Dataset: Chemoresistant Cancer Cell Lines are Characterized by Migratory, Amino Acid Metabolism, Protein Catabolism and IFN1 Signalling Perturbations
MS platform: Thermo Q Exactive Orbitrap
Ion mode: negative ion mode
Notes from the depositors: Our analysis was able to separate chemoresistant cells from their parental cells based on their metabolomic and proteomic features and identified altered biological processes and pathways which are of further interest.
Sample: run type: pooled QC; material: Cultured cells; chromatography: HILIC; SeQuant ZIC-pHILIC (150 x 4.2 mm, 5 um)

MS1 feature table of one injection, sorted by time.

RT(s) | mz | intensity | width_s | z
950 | 369.4061 | 1.9e6 | 9 | -
950 | 560.3151 | 1.8e6 | 29 | -
950 | 769.7687 | 1.7e6 | 21 | -
950 | 725.8057 | 1.4e6 | 18 | -
950 | 842.7597 | 1.4e6 | 24 | -
950 | 992.6866 | 1.1e6 | 25 | -
950 | 661.8316 | 1.1e6 | 14 | -
950 | 168.9727 | 9.8e5 | 24 | -
950 | 294.9373 | 8.6e5 | 41 | -
950 | 569.8340 | 8.6e5 | 24 | -
950 | 1037.6534 | 7.6e5 | 9 | -
950 | 123.9064 | 6.5e5 | 17 | -
950 | 829.4204 | 6.4e5 | 5 | -
951 | 271.9373 | 3.0e6 | 20 | -
951 | 183.9835 | 2.9e6 | 32 | -
951 | 641.8222 | 2.3e6 | 29 | -
951 | 145.9783 | 1.7e6 | 37 | -
951 | 727.7781 | 1.7e6 | 20 | -
951 | 313.9172 | 1.7e6 | 46 | -
951 | 739.2609 | 1.2e6 | 26 | -
951 | 702.7909 | 1.1e6 | 23 | -
951 | 845.2281 | 9.9e5 | 9 | -
951 | 486.8538 | 9.2e5 | 32 | -
951 | 633.2984 | 8.8e5 | 28 | -
951 | 143.9910 | 8.8e5 | 24 | -
951 | 939.7036 | 8.6e5 | 24 | -
951 | 873.7629 | 7.3e5 | 4 | -
952 | 716.7859 | 2.3e6 | 26 | -
952 | 705.7955 | 2.1e6 | 29 | -
952 | 749.7587 | 2.0e6 | 25 | -
952 | 112.0401 | 2.0e6 | 15 | -
952 | 451.8765 | 1.7e6 | 30 | -
952 | 983.6693 | 1.7e6 | 24 | -
952 | 379.8882 | 1.6e6 | 33 | -
952 | 855.7237 | 1.5e6 | 16 | -
952 | 666.2791 | 1.4e6 | 16 | -
952 | 527.8905 | 1.3e6 | 12 | -
952 | 1003.6662 | 1.2e6 | 11 | -
952 | 730.7859 | 1.1e6 | 26 | -
952 | 485.3501 | 1.0e6 | 18 | -
952 | 168.9613 | 8.4e5 | 37 | -
952 | 112.7439 | 4.0e5 | 15 | -
953 | 601.8041 | 3.4e6 | 26 | -
953 | 674.7949 | 2.7e6 | 30 | -
953 | 303.9084 | 2.0e6 | 28 | -
953 | 833.7417 | 1.8e6 | 23 | -
953 | 866.7151 | 1.6e6 | 20 | -
953 | 207.9529 | 1.4e6 | 49 | -
953 | 548.8248 | 1.4e6 | 21 | -
953 | 202.9522 | 1.2e6 | 37 | -
953 | 538.3327 | 1.1e6 | 26 | -
953 | 150.9621 | 1.0e6 | 37 | -
954 | 791.7398 | 3.2e6 | 27 | -
954 | 1098.6512 | 2.9e6 | 29 | -
954 | 886.7240 | 2.1e6 | 30 | -
954 | 800.7687 | 2.1e6 | 19 | -
954 | 831.7707 | 6.8e5 | 16 | -
954 | 913.7774 | 5.9e5 | 11 | -
954 | 878.2069 | 5.7e5 | 12 | -
955 | 295.4048 | 2.6e6 | 32 | -
955 | 864.7372 | 2.3e6 | 6 | -
955 | 780.7583 | 1.9e6 | 28 | -
955 | 714.8141 | 1.9e6 | 15 | -
955 | 950.6891 | 1.7e6 | 24 | -
955 | 185.9708 | 1.4e6 | 45 | -
955 | 851.7787 | 1.4e6 | 15 | -
955 | 432.3687 | 1.3e6 | 26 | 2
955 | 580.3158 | 1.2e6 | 29 | -
955 | 314.9170 | 1.1e6 | 25 | -
955 | 948.7260 | 1.0e6 | 8 | -
955 | 454.3509 | 9.2e5 | 19 | -
955 | 716.1280 | 8.8e5 | 7 | -
955 | 211.9994 | 7.9e5 | 15 | -
955 | 633.7960 | 7.6e5 | 12 | -
955 | 695.3075 | 7.1e5 | 23 | -
955 | 91.6355 | 6.6e5 | 34 | -
955 | 787.8068 | 6.1e5 | 15 | -
955 | 468.8537 | 5.5e5 | 15 | -
955 | 358.9076 | 4.8e5 | 24 | -
955 | 610.8223 | 3.2e6 | 29 | -
955 | 325.9034 | 3.2e6 | 31 | -
955 | 696.7752 | 3.1e6 | 29 | -
955 | 599.8321 | 3.1e6 | 13 | -
955 | 694.8052 | 2.9e6 | 29 | -
955 | 524.8673 | 2.6e6 | 35 | -
955 | 683.8156 | 2.2e6 | 25 | -
955 | 672.8237 | 1.8e6 | 19 | -
955 | 493.8674 | 1.7e6 | 21 | -
955 | 798.7953 | 1.6e6 | 17 | -
955 | 754.0813 | 1.4e6 | 16 | -
955 | 719.7625 | 1.3e6 | 21 | -
955 | 745.8142 | 1.1e6 | 11 | -
955 | 527.3397 | 1.1e6 | 29 | -
955 | 966.7593 | 9.8e5 | 20 | -
955 | 516.3515 | 8.3e5 | 28 | -
955 | 337.3960 | 8.3e5 | 24 | -
955 | 661.4514 | 7.6e5 | 9 | -
956 | 652.8138 | 2.5e6 | 23 | -
956 | 747.7877 | 2.5e6 | 23 | -
956 | 643.7956 | 2.4e6 | 19 | -
956 | 736.7962 | 2.1e6 | 29 | -
956 | 535.8587 | 1.4e6 | 14 | -
956 | 840.7871 | 9.6e5 | 8 | -
956 | 1015.6709 | 8.8e5 | 24 | -
956 | 577.8495 | 7.8e5 | 15 | -
956 | 176.0714 | 7.0e5 | 6 | -
957 | 557.8401 | 3.2e6 | 29 | -
957 | 707.7683 | 2.2e6 | 28 | -
957 | 683.4377 | 1.9e6 | 25 | -
957 | 686.2790 | 1.4e6 | 15 | -
957 | 767.4144 | 1.2e6 | 24 | -
957 | 789.7804 | 1.1e6 | 14 | -
957 | 648.1159 | 1.0e6 | 7 | -
957 | 569.3327 | 9.4e5 | 28 | -
957 | 390.8785 | 7.8e5 | 29 | -
957 | 767.7977 | 7.3e5 | 14 | -
957 | 977.7506 | 6.0e5 | 19 | -
958 | 495.8400 | 3.5e6 | 25 | -
958 | 813.7322 | 1.9e6 | 23 | -
958 | 732.0923 | 1.4e6 | 8 | -
958 | 906.7329 | 1.4e6 | 9 | -
958 | 904.7629 | 1.2e6 | 14 | -
958 | 820.7769 | 9.4e5 | 23 | -
958 | 873.3784 | 8.1e5 | 12 | -
958 | 480.8533 | 6.9e5 | 25 | -
958 | 591.8168 | 6.8e5 | 14 | -
958 | 124.9714 | 6.0e5 | 16 | -
958 | 256.2362 | 5.3e5 | 12 | -
959 | 760.7505 | 2.2e6 | 28 | -
959 | 96.9879 | 2.1e6 | 55 | -
959 | 613.2965 | 1.7e6 | 27 | -
959 | 853.7516 | 1.5e6 | 13 | -
959 | 146.9793 | 1.2e6 | 37 | -
959 | 114.9360 | 1.2e6 | 43 | -
959 | 845.2253 | 9.4e5 | 13 | -
959 | 134.9728 | 9.4e5 | 52 | -
960 | 822.7503 | 1.4e6 | 27 | -
960 | 719.2608 | 1.3e6 | 24 | -
960 | 228.9076 | 1.2e6 | 15 | -
960 | 622.3154 | 9.9e5 | 15 | -
960 | 315.4007 | 9.0e5 | 24 | -
960 | 909.7083 | 8.1e5 | 11 | -
960 | 722.1398 | 4.3e5 | 6 | -
960 | 959.7088 | 4.0e5 | 5 | -
961 | 864.7218 | 1.2e6 | 12 | -
961 | 164.9639 | 1.2e6 | 35 | -
961 | 547.8262 | 1.0e6 | 34 | -
961 | 208.9537 | 8.6e5 | 30 | -
961 | 516.8518 | 6.2e5 | 6 | -
961 | 653.3151 | 5.7e5 | 5 | -
961 | 290.9317 | 5.5e5 | 14 | -
962 | 972.6776 | 8.1e5 | 24 | -
962 | 312.8938 | 5.5e5 | 11 | -
963 | 862.7703 | 9.2e5 | 6 | -
963 | 917.7204 | 8.8e5 | 20 | -
963 | 507.3332 | 5.5e5 | 7 | -
963 | 428.8977 | 4.0e5 | 9 | -
964 | 230.9355 | 3.0e6 | 34 | -
964 | 897.7043 | 2.4e6 | 28 | -
964 | 124.0014 | 1.9e6 | 55 | -
964 | 826.7282 | 1.8e6 | 29 | -
964 | 163.9632 | 1.6e6 | 20 | -
964 | 508.8358 | 1.5e6 | 31 | -
965 | 504.8585 | 2.7e6 | 28 | -
965 | 851.7752 | 8.9e5 | 7 | -
965 | 703.8239 | 7.8e5 | 8 | -
965 | 608.8497 | 7.5e5 | 7 | -
965 | 706.2959 | 5.0e5 | 14 | -
965 | 144.9966 | 4.3e5 | 10 | -
965 | 100.2175 | 4.0e5 | 5 | -
965 | 246.9419 | 3.0e6 | 40 | -
965 | 323.9042 | 7.6e5 | 24 | -
965 | 380.8893 | 7.6e5 | 33 | -
965 | 337.8972 | 5.0e5 | 28 | -
965 | 140.9722 | 4.4e5 | 14 | -
965 | 114.0557 | 4.2e5 | 5 | -
966 | 738.1098 | 1.2e6 | 5 | -
966 | 789.4030 | 1.1e6 | 24 | -
966 | 400.8124 | 9.1e5 | 8 | -
967 | 463.8702 | 8.2e5 | 27 | -
967 | 156.9547 | 8.0e5 | 27 | -
967 | 724.7716 | 7.4e5 | 7 | -
969 | 162.9456 | 5.6e5 | 20 | -
969 | 241.9210 | 4.2e5 | 8 | -
969 | 199.1335 | 4.1e5 | 14 | -
970 | 820.7199 | 6.8e5 | 15 | -
970 | 161.0451 | 6.3e5 | 7 | -
971 | 167.9604 | 1.4e6 | 54 | -
971 | 714.7559 | 8.5e5 | 11 | -
971 | 767.7404 | 7.1e5 | 11 | -
971 | 639.8014 | 6.8e5 | 12 | -
971 | 180.8124 | 6.6e5 | 9 | -
971 | 176.8169 | 4.9e5 | 16 | -
971 | 188.9158 | 4.1e5 | 7 | -
972 | 392.8794 | 1.9e6 | 17 | -
972 | 502.8371 | 1.5e6 | 15 | -
972 | 608.7952 | 1.1e6 | 8 | -
972 | 597.8074 | 9.1e5 | 12 | -
972 | 377.3656 | 9.0e5 | 8 | -
972 | 680.7673 | 5.7e5 | 8 | -
